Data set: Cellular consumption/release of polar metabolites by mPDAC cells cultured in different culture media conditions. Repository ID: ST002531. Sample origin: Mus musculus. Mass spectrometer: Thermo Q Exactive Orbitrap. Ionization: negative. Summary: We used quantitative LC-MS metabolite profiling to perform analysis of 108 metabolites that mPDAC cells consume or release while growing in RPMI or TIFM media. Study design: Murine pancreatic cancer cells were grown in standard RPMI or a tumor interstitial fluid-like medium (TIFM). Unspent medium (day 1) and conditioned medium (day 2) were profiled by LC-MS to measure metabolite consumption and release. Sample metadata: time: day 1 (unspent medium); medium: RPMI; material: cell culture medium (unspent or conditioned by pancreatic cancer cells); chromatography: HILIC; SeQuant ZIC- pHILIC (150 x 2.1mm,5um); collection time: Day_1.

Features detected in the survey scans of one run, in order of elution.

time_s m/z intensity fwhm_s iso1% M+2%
742 293.893 2.5e4 28 - -
742 274.908 1.9e4 39 - -
743 168.983 3.2e4 13 - -
743 127.012 2.5e4 19 - -
743 492.856 2.1e4 19 - -
744 147.040 8.7e4 15 - -
744 169.986 6.9e4 12 - -
744 255.094 5.2e4 13 - -
744 865.181 2.3e4 12 - -
744 415.878 2.0e4 29 - -
744 103.041 2.0e4 5 - -
745 240.075 1.3e5 17 - -
745 292.893 1.1e5 32 - -
745 243.049 9.1e4 8 - -
745 299.111 3.1e4 11 - -
745 172.967 3.1e4 8 - -
745 371.871 2.6e4 35 - -
745 175.956 2.5e4 15 - -
745 423.939 2.1e4 91 - -
745 630.214 2.0e4 12 - -
745 294.890 1.9e4 18 - -
747 631.218 1.4e5 16 - -
747 115.004 4.1e4 15 - -
747 172.952 3.3e4 27 - -
747 263.043 2.4e4 15 - -
747 137.988 2.1e4 29 - -
748 76.971 1.9e5 7 - -
748 353.152 9.1e4 13 - -
748 414.879 6.9e4 44 - -
748 653.199 2.9e4 13 - -
748 314.603 2.5e4 13 - -
748 253.078 2.4e4 24 - -
748 184.038 2.3e4 24 - -
748 264.910 2.3e4 47 - -
748 214.941 1.9e4 45 - -
749 254.884 1.9e5 61 - -
749 285.124 1.3e5 13 - -
749 315.105 8.3e4 13 - -
749 311.904 7.4e4 33 - -
749 313.933 5.8e4 28 - -
749 194.941 3.0e4 28 - -
749 342.940 2.9e4 13 - -
749 237.952 2.7e4 29 - -
749 865.164 2.0e4 10 - -
749 668.063 1.9e4 15 - -
750 227.080 1.9e5 13 - -
750 90.995 1.2e5 7 - -
750 233.926 1.0e5 35 - -
750 312.902 5.1e4 21 - -
750 94.972 2.6e4 39 - -
751 370.872 9.6e4 38 - -
751 234.923 6.8e4 28 - -
751 290.958 3.8e4 16 - -
751 287.955 3.1e4 18 - -
751 155.948 3.0e4 36 - -
751 358.883 2.5e4 25 - -
751 523.376 2.4e4 62 - -
751 489.070 2.3e4 19 - -
751 164.037 1.9e4 42 - -
753 288.952 1.2e5 22 18 -
753 340.933 1.0e5 16 - -
753 174.963 7.3e4 33 - -
753 332.862 4.9e4 57 - -
753 236.955 2.8e4 32 - -
753 253.885 2.2e4 55 - -
753 136.937 1.9e4 27 - -
754 270.105 2.1e5 13 - -
754 264.962 9.1e4 12 - -
754 210.974 6.5e4 22 - -
754 158.011 6.4e4 42 - -
754 80.917 5.9e4 62 - -
754 298.916 5.1e4 42 - -
754 366.930 4.8e4 19 - -
754 562.861 2.9e4 21 - -
754 444.907 2.6e4 16 - -
754 211.933 2.1e4 29 - -
755 255.086 1.0e5 9 - -
755 247.059 7.2e4 9 - -
755 188.094 5.4e4 48 - -
755 288.911 4.2e4 30 - -
755 335.905 3.3e4 46 - -
755 263.955 2.7e4 7 - -
756 352.112 2.2e5 15 - -
756 351.109 2.0e4 12 - -
756 264.952 1.9e4 18 - -
758 406.906 1.0e5 38 - -
758 484.883 6.4e4 29 39 -
758 456.087 4.4e4 17 - -
758 337.901 2.9e4 32 - -
758 91.023 1.9e4 9 - -
759 335.065 2.6e4 11 - -
759 157.125 2.0e4 32 - -
759 159.620 2.0e4 68 - -
760 189.042 5.6e4 24 - -
760 114.020 2.2e4 71 - -
761 137.992 4.6e4 6 - -
761 159.560 4.5e4 70 - -
761 452.879 4.0e4 10 - -
761 96.964 3.9e4 7 - -
761 104.004 2.9e4 16 - -
761 137.026 2.1e4 42 - -
761 140.967 2.1e4 11 - -
761 209.978 1.9e4 22 - -
761 118.999 1.9e4 7 - -
762 216.983 2.0e5 18 - -
762 426.883 1.5e5 10 21 -
762 129.020 1.0e5 18 - -
762 408.872 4.6e4 9 - -
762 254.906 4.0e4 9 - -
762 335.095 2.1e4 13 - -
764 253.916 1.5e5 10 - -
764 254.913 1.4e5 10 - -
764 118.943 1.4e5 13 - -
764 176.935 1.0e5 9 - -
764 272.916 1.0e5 9 - -
764 374.902 6.2e4 11 - -
764 218.946 5.7e4 10 - -
764 97.960 5.3e4 10 - -
764 192.949 4.0e4 9 - -
764 274.920 2.6e4 11 - -
764 296.924 2.6e4 7 - -
764 336.871 2.3e4 13 - -
764 79.958 2.1e4 12 - -
764 250.949 2.1e4 33 - -
765 216.911 2.2e5 10 - -
765 134.037 1.3e5 15 - -
765 175.938 1.0e5 10 - -
765 260.875 5.2e4 11 - -
765 196.933 4.9e4 6 - -
765 195.929 4.4e4 5 - -
765 216.920 3.4e4 13 - -
765 300.012 2.4e4 12 - -
765 218.907 2.3e4 6 - -
765 156.928 1.9e4 6 - -
766 295.009 9.5e4 7 - -
766 371.977 6.4e4 7 - -
766 238.893 4.5e4 9 - -
766 638.224 3.5e4 30 - -
766 303.013 3.1e4 11 - -
766 336.861 3.0e4 6 - -
766 350.362 2.4e4 41 - -
766 121.030 2.1e4 55 - -
766 107.935 2.0e4 70 - -
766 217.950 1.8e4 13 - -
767 300.020 2.1e5 11 - -
767 372.974 1.7e5 10 17 -
767 377.998 1.7e5 10 - -
767 158.936 6.5e4 15 - -
767 89.044 5.1e4 13 - -
767 302.015 4.4e4 13 - -
767 455.975 4.0e4 11 - -
767 178.027 2.5e4 12 - -
767 450.951 2.2e4 10 - -
767 217.986 2.2e4 15 - -
767 159.502 2.1e4 89 - -
767 112.986 2.0e4 62 - -
767 448.985 1.9e4 6 - -
767 74.218 1.8e4 17 - -
768 456.972 1.0e5 10 - -
768 90.019 8.1e4 8 - -
768 195.035 5.0e4 12 - -
768 293.999 5.0e4 11 - -
768 224.908 4.1e4 8 - -
768 115.004 3.9e4 8 - -
768 668.114 2.4e4 10 - -
768 238.903 2.3e4 15 - -
768 200.953 1.9e4 61 - -
768 340.993 1.8e4 10 - -
770 394.013 3.7e4 7 - -
770 159.619 2.3e4 41 - -
770 74.025 2.1e4 10 - -
770 506.352 1.9e4 27 - -
770 294.403 1.8e4 23 - -
771 111.010 8.1e4 13 - -
771 94.994 7.6e4 6 - -
771 272.073 7.5e4 40 - -
771 424.084 3.5e4 8 - -
771 662.396 2.5e4 24 - -
772 252.926 1.3e5 8 - -
772 194.050 8.3e4 12 - -
772 214.065 7.2e4 8 - -
772 348.915 4.4e4 11 - -
772 234.915 3.6e4 10 - -
772 197.060 2.4e4 8 - -
772 115.023 1.9e4 8 - -
773 211.057 2.0e5 10 - -
773 136.044 1.3e5 7 - -
773 316.035 3.8e4 12 - -
773 152.048 3.0e4 17 - -
773 197.071 2.6e4 13 - -
773 150.032 2.1e4 14 - -
773 350.365 2.0e4 23 - -
773 562.861 1.9e4 10 - -
775 94.994 6.9e4 7 - -
775 629.057 2.1e4 13 - -
776 175.026 7.3e4 14 - -
776 172.950 3.7e4 14 - -
776 115.004 3.5e4 6 - -
776 638.249 2.8e4 7 - -
777 115.921 2.7e4 7 - -
